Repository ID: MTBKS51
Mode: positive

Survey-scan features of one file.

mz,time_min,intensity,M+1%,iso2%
139.989,10.46,3.9e1,-,-
186.960,10.49,9.6e1,-,-
154.989,10.50,5.9e1,-,-
102.014,10.51,3.4e1,-,-
390.311,10.53,3.5e1,-,-
182.976,10.54,4.9e1,-,-
139.991,10.54,4.5e1,-,-
111.983,10.56,4.0e1,-,-
354.285,10.59,3.7e1,-,-
154.992,10.61,4.8e1,-,-
139.987,10.65,4.4e1,-,-
184.983,10.70,4.2e1,-,-
184.989,10.73,3.9e1,-,-
354.280,10.77,4.5e1,-,-
154.994,10.78,4.7e1,-,-
184.990,10.84,5.8e1,-,-
154.990,10.85,4.5e1,20,-
184.987,10.87,4.3e1,-,-
149.953,10.95,3.6e1,-,-
130.968,10.99,6.0e1,7,-
186.960,11.05,9.1e1,-,-
154.990,11.15,3.9e1,-,-
186.959,11.25,7.3e1,-,-
184.989,11.28,5.5e1,-,-
149.954,11.30,3.8e1,-,-
154.989,11.33,4.1e1,-,-
186.963,11.35,8.5e1,-,-
335.275,11.38,3.9e1,-,-
141.963,11.41,6.7e1,-,-
154.992,11.42,3.9e1,-,-
128.956,11.55,3.6e1,-,-
141.965,11.56,6.8e1,-,-
186.960,11.64,7.5e1,-,-
154.988,11.64,4.8e1,-,-
141.961,11.66,6.2e1,-,-
154.992,11.66,4.3e1,-,-
130.011,11.67,5.0e1,-,-
141.961,11.75,6.9e1,-,-
572.424,11.76,6.3e1,-,-
101.072,11.76,4.3e1,-,-
440.350,11.86,9.3e1,-,-
184.987,11.86,5.4e1,-,-
366.319,11.89,4.5e1,-,-
379.300,11.89,4.4e1,-,-
572.427,11.90,8.1e1,-,-
396.328,11.90,7.0e1,-,-
154.991,11.91,4.3e1,-,-
379.305,11.92,5.5e1,-,-
542.417,11.94,4.2e1,-,-
423.329,11.94,3.9e1,-,-
112.519,11.94,3.4e1,-,-
184.986,11.95,6.2e1,-,-
149.953,11.95,5.0e1,-,-
379.299,11.96,5.8e1,-,-
128.954,11.96,3.8e1,-,-
586.442,11.97,3.5e1,43,-
141.961,11.97,5.9e1,-,-
186.959,11.98,5.8e1,-,-
182.968,11.98,5.3e1,-,-
380.324,11.99,3.3e1,-,-
396.323,12.03,6.9e1,-,-
498.394,12.05,6.1e1,-,-
573.429,12.05,3.3e1,33,-
423.333,12.07,4.3e1,-,-
111.522,12.08,5.2e1,-,-
154.989,12.08,4.0e1,-,-
586.443,12.08,3.8e1,-,-
410.346,12.08,8.0e1,-,-
454.363,12.10,6.9e1,-,-
112.517,12.10,3.6e1,-,-
616.451,12.11,6.5e1,-,-
542.415,12.12,5.1e1,-,-
182.975,12.13,5.7e1,-,-
498.392,12.15,7.4e1,-,-
485.381,12.15,5.2e1,-,-
380.323,12.15,4.3e1,-,-
528.402,12.16,1.4e2,-,-
291.251,12.16,3.6e1,-,-
572.430,12.18,9.7e1,-,-
149.954,12.18,4.3e1,-,-
335.277,12.19,8.3e1,-,-
410.347,12.19,8.2e1,26,-
396.330,12.19,8.2e1,-,-
454.368,12.19,8.2e1,-,-
379.300,12.19,5.9e1,-,-
616.458,12.19,4.2e1,-,-
423.326,12.20,5.2e1,-,-
140.998,12.20,3.7e1,-,-
141.963,12.22,5.9e1,-,-
542.420,12.22,5.7e1,32,-
454.365,12.23,9.3e1,-,-
424.348,12.23,3.6e1,-,-
440.353,12.24,1.5e2,28,-
401.278,12.24,4.9e1,-,-
380.328,12.25,4.5e1,-,-
366.319,12.26,6.4e1,-,-
379.305,12.28,5.8e1,-,-
143.962,12.29,4.7e1,-,-
484.381,12.33,9.6e1,-,-
111.521,12.33,5.6e1,-,-
484.375,12.34,9.0e1,-,-
410.337,12.35,5.2e1,39,-
498.393,12.35,4.4e1,-,-
186.970,12.41,6.2e1,-,-
141.985,12.41,3.8e1,-,-
113.017,12.44,3.7e1,-,-
158.965,12.45,9.8e1,-,-
141.962,12.46,6.1e1,-,-
600.460,12.46,4.5e1,-,-
130.012,12.47,4.9e1,-,-
512.401,12.47,3.9e1,-,-
279.162,12.51,4.3e1,-,-
484.378,12.52,7.9e1,-,-
101.072,12.53,4.8e1,-,-
572.435,12.56,4.2e1,-,-
396.332,12.57,4.2e1,-,-
440.356,12.57,6.1e1,-,-
498.390,12.58,3.7e1,-,-
182.967,12.60,5.9e1,-,-
498.399,12.62,3.5e1,-,-
182.974,12.66,7.4e1,-,-
512.405,12.66,5.5e1,-,-
468.380,12.67,4.4e1,-,-
279.159,12.68,4.3e1,-,-
149.025,12.68,1.2e2,-,-
149.957,12.68,4.2e1,-,-
572.424,12.68,4.0e1,-,-
440.350,12.69,6.3e1,-,-
154.979,12.69,4.9e1,-,-
454.367,12.71,4.4e1,-,-
379.305,12.73,3.4e1,-,-
205.087,12.74,4.4e1,-,-
149.953,12.75,4.5e1,-,-
528.405,12.79,5.6e1,-,-
600.454,12.80,4.1e1,-,-
366.316,12.81,3.8e1,-,-
113.966,12.82,5.3e1,-,-
140.999,12.82,3.8e1,-,-
484.382,12.83,6.3e1,-,-
468.385,12.83,5.1e1,-,-
440.354,12.86,6.1e1,-,-
141.962,12.86,6.0e1,-,-
556.427,12.86,4.9e1,-,-
149.957,12.86,3.9e1,-,-
140.997,12.88,3.8e1,-,-
424.354,12.89,4.1e1,-,-
335.282,12.89,3.9e1,-,-
440.344,12.91,5.1e1,-,-
154.970,12.91,3.8e1,-,-
335.276,12.91,3.6e1,-,-
149.954,12.93,4.2e1,-,-
454.374,12.93,4.2e1,-,-
102.130,12.95,3.6e1,-,-
614.476,12.98,3.6e1,-,-
394.343,12.98,3.3e1,-,-
223.987,12.99,4.9e1,-,-
141.985,13.01,4.4e1,-,-
440.354,13.02,6.0e1,-,-
424.356,13.02,4.4e1,-,-
512.408,13.03,5.0e1,-,-
498.395,13.03,3.9e1,-,-
614.470,13.03,3.5e1,-,-
396.338,13.06,5.5e1,-,-
143.962,13.07,5.5e1,-,-
614.477,13.08,4.3e1,-,-
484.378,13.09,6.3e1,-,-
335.277,13.11,3.6e1,-,-
556.429,13.15,3.9e1,-,-
223.991,13.16,6.2e1,-,-
512.393,13.16,4.4e1,-,-
158.005,13.19,5.5e1,-,-
440.351,13.19,5.2e1,-,-
149.956,13.20,4.1e1,-,-
528.403,13.21,5.5e1,41,-
572.429,13.21,4.5e1,-,-
141.961,13.22,4.7e1,-,-
158.007,13.23,5.8e1,-,-
223.992,13.23,5.0e1,-,-
512.405,13.23,4.7e1,-,-
526.415,13.24,5.2e1,39,-
380.324,13.24,3.5e1,-,-
454.373,13.25,4.7e1,-,-
141.985,13.25,4.4e1,-,-
468.375,13.25,3.9e1,-,-
165.989,13.26,4.2e1,-,-
498.400,13.26,3.5e1,31,-
614.464,13.27,4.3e1,42,-
153.959,13.28,3.5e1,-,-
484.373,13.30,5.5e1,-,-
614.474,13.31,3.8e1,-,-
422.375,13.32,3.4e1,-,-
154.975,13.33,5.1e1,-,-
186.986,13.33,4.0e1,-,-
143.964,13.34,6.4e1,-,-
184.987,13.34,1.1e2,-,-
223.989,13.34,6.7e1,-,-
512.401,13.34,4.0e1,-,-
410.359,13.35,7.0e1,-,-
424.363,13.35,5.3e1,-,-
141.960,13.35,4.6e1,-,-
556.429,13.37,3.8e1,-,-
702.525,13.37,3.4e1,-,-
482.399,13.38,4.5e1,-,-
158.965,13.39,6.1e1,-,-
498.398,13.39,3.3e1,45,-
526.422,13.41,5.1e1,-,-
468.374,13.42,4.5e1,-,-
154.968,13.42,3.6e1,-,-
570.453,13.43,4.9e1,-,-
223.992,13.44,6.7e1,-,-
440.360,13.45,5.6e1,-,-
512.406,13.45,4.1e1,-,-
394.345,13.45,3.9e1,-,-
498.391,13.45,3.4e1,-,-
408.359,13.46,4.5e1,-,-
790.563,13.46,4.3e1,-,-
572.428,13.46,4.1e1,-,-
746.544,13.46,3.9e1,-,-
143.960,13.50,6.7e1,-,-
410.354,13.50,6.0e1,-,-
482.400,13.50,4.3e1,-,-
410.361,13.52,5.3e1,-,-
512.399,13.52,4.2e1,-,-
702.513,13.52,3.5e1,-,-
223.992,13.53,6.6e1,-,-
528.405,13.54,5.5e1,-,-
154.972,13.54,3.7e1,-,-
614.471,13.55,5.3e1,-,-
394.337,13.55,3.6e1,-,-
484.377,13.56,6.8e1,-,-
424.370,13.56,6.7e1,-,-
498.397,13.56,3.8e1,-,-
145.954,13.56,3.4e1,-,-
436.386,13.56,4.3e1,-,-
366.316,13.56,4.2e1,29,-
482.388,13.61,5.9e1,-,-
141.961,13.62,5.0e1,-,-
512.407,13.62,4.9e1,-,-
394.345,13.62,3.4e1,-,-
702.522,13.63,6.4e1,-,-
154.972,13.63,5.7e1,-,-
408.352,13.63,4.1e1,-,-
424.377,13.64,6.2e1,-,-
542.425,13.64,3.9e1,-,-
600.458,13.65,4.6e1,-,-
436.394,13.65,4.2e1,-,-
153.955,13.65,3.3e1,-,-
137.967,13.67,3.5e1,-,-
223.988,13.67,7.0e1,-,-
102.129,13.67,3.7e1,-,-
438.387,13.69,6.6e1,-,-
366.319,13.71,3.7e1,-,-
149.956,13.72,4.8e1,-,-
452.393,13.72,4.2e1,-,-
165.988,13.72,3.8e1,-,-
335.279,13.72,3.7e1,-,-
571.457,13.72,3.7e1,-,-
658.492,13.73,8.1e1,-,-
468.374,13.73,4.8e1,-,-
425.381,13.73,3.8e1,-,-
659.503,13.74,3.6e1,-,-
139.990,13.75,1.1e2,-,-
498.383,13.75,3.9e1,-,-
703.515,13.75,3.6e1,-,-
482.406,13.76,6.2e1,-,-
396.340,13.76,5.9e1,-,-
615.475,13.76,3.8e1,-,-
450.403,13.76,3.5e1,-,-
440.360,13.77,6.4e1,-,-
380.321,13.77,3.4e1,-,-
448.386,13.77,5.0e1,-,-
556.432,13.77,4.4e1,-,-
791.583,13.77,3.8e1,-,-
440.352,13.78,6.6e1,-,-
462.406,13.78,4.3e1,-,-
410.357,13.79,7.9e1,-,-
512.408,13.79,4.8e1,-,-
747.550,13.79,4.3e1,-,-
102.509,13.80,3.6e1,-,-
408.360,13.81,5.2e1,-,-
412.389,13.81,3.8e1,42,-
158.005,13.83,3.6e1,-,-
410.351,13.83,6.5e1,44,-
746.540,13.84,1.0e2,-,-
790.572,13.84,8.1e1,-,-
484.379,13.84,6.4e1,-,-
158.963,13.85,4.5e1,-,-
538.513,13.85,3.4e1,-,-
144.981,13.85,3.3e1,-,-
659.493,13.86,5.5e1,-,-
702.521,13.87,1.2e2,-,-
791.571,13.87,4.3e1,-,-
564.540,13.87,3.6e1,-,-
480.443,13.87,3.4e1,-,-
398.365,13.87,3.4e1,-,-
834.589,13.88,5.7e1,-,-
572.445,13.88,5.4e1,-,-
462.395,13.88,4.8e1,-,-
450.398,13.88,5.4e1,-,-
141.962,13.88,4.4e1,-,-
141.984,13.89,6.2e1,-,-
556.430,13.89,3.4e1,-,-
760.555,13.89,3.4e1,-,-
658.499,13.90,1.2e2,-,-
410.356,13.90,6.8e1,-,-
408.355,13.90,4.9e1,-,-
526.425,13.91,1.0e2,-,-
468.380,13.91,5.0e1,-,-
380.319,13.91,3.7e1,-,-
153.959,13.92,3.4e1,-,-
615.482,13.93,5.1e1,-,-
394.345,13.94,4.8e1,-,-
584.473,13.94,3.7e1,55,-
468.389,13.94,5.6e1,-,-
448.387,13.94,5.3e1,-,-
440.353,13.94,5.2e1,-,-
115.967,13.94,4.4e1,-,-
366.314,13.94,4.3e1,-,-
746.546,13.95,1.0e2,-,-
508.477,13.96,3.6e1,-,-
454.378,13.97,6.7e1,-,-
335.278,13.97,3.7e1,-,-
453.415,13.97,3.4e1,-,-
371.104,13.99,4.4e1,-,-
550.521,13.99,3.9e1,-,-
451.389,13.99,3.6e1,-,-
658.495,13.99,1.3e2,48,-
158.968,13.99,4.6e1,-,-
463.125,13.99,3.4e1,-,-
560.498,13.99,3.3e1,-,-
790.562,14.00,6.1e1,57,-
834.581,14.00,4.4e1,-,-
297.080,14.00,4.1e1,-,-
154.970,14.00,3.8e1,-,-
149.027,14.00,3.5e1,-,-
462.398,14.01,6.1e1,41,-
426.403,14.01,5.3e1,-,-
408.361,14.01,5.1e1,-,-
371.097,14.01,5.0e1,36,-
672.513,14.01,4.0e1,-,-
747.549,14.02,4.8e1,-,-
498.391,14.02,4.3e1,-,-
153.955,14.02,3.4e1,-,-
614.471,14.03,1.4e2,41,-
410.354,14.03,7.1e1,-,-
571.452,14.03,6.4e1,-,-
141.987,14.05,6.6e1,-,-
445.115,14.05,5.9e1,-,-
476.410,14.05,5.1e1,-,-
703.518,14.05,5.1e1,-,-
527.422,14.05,4.9e1,-,-
243.887,14.05,4.2e1,-,-
422.369,14.05,6.8e1,-,-
584.464,14.05,5.0e1,-,-
437.384,14.05,3.5e1,-,-
182.964,14.06,1.1e2,-,-
424.376,14.06,9.7e1,28,-
158.965,14.06,4.1e1,-,-
548.499,14.06,4.0e1,-,-
145.955,14.06,3.6e1,-,-
526.424,14.07,1.3e2,-,-
834.592,14.07,3.3e1,-,-
572.456,14.09,7.3e1,-,-
538.521,14.09,4.2e1,-,-
140.997,14.10,7.7e1,-,-
760.565,14.10,3.7e1,-,-
790.569,14.10,6.9e1,-,-
465.403,14.10,5.8e1,-,-
615.468,14.10,5.5e1,-,-
438.390,14.11,1.2e2,36,-
445.108,14.11,5.0e1,-,-
335.275,14.11,4.4e1,-,-
566.544,14.11,3.6e1,-,-
223.991,14.12,8.4e1,-,-
532.472,14.12,3.8e1,-,-
443.323,14.12,3.8e1,-,-
149.026,14.12,3.5e1,-,-
494.172,14.12,3.4e1,-,-
284.915,14.13,4.0e1,-,-
548.511,14.14,5.0e1,-,-
662.224,14.14,4.6e1,-,-
412.390,14.14,4.1e1,-,-
450.399,14.15,8.5e1,-,-
524.499,14.15,4.2e1,-,-
186.981,14.16,7.7e1,-,-
149.955,14.16,4.4e1,-,-
424.380,14.16,8.5e1,-,-
440.415,14.16,6.4e1,-,-
434.367,14.16,3.5e1,-,-
440.350,14.17,5.2e1,-,-
158.967,14.17,4.4e1,-,-
428.411,14.17,4.3e1,-,-
529.413,14.17,3.5e1,-,-
482.402,14.18,1.1e2,-,-
243.888,14.18,4.8e1,-,-
536.505,14.18,4.5e1,-,-
423.354,14.18,4.1e1,-,-
427.390,14.18,3.6e1,-,-
661.213,14.19,1.2e2,40,-
424.373,14.19,8.9e1,-,-
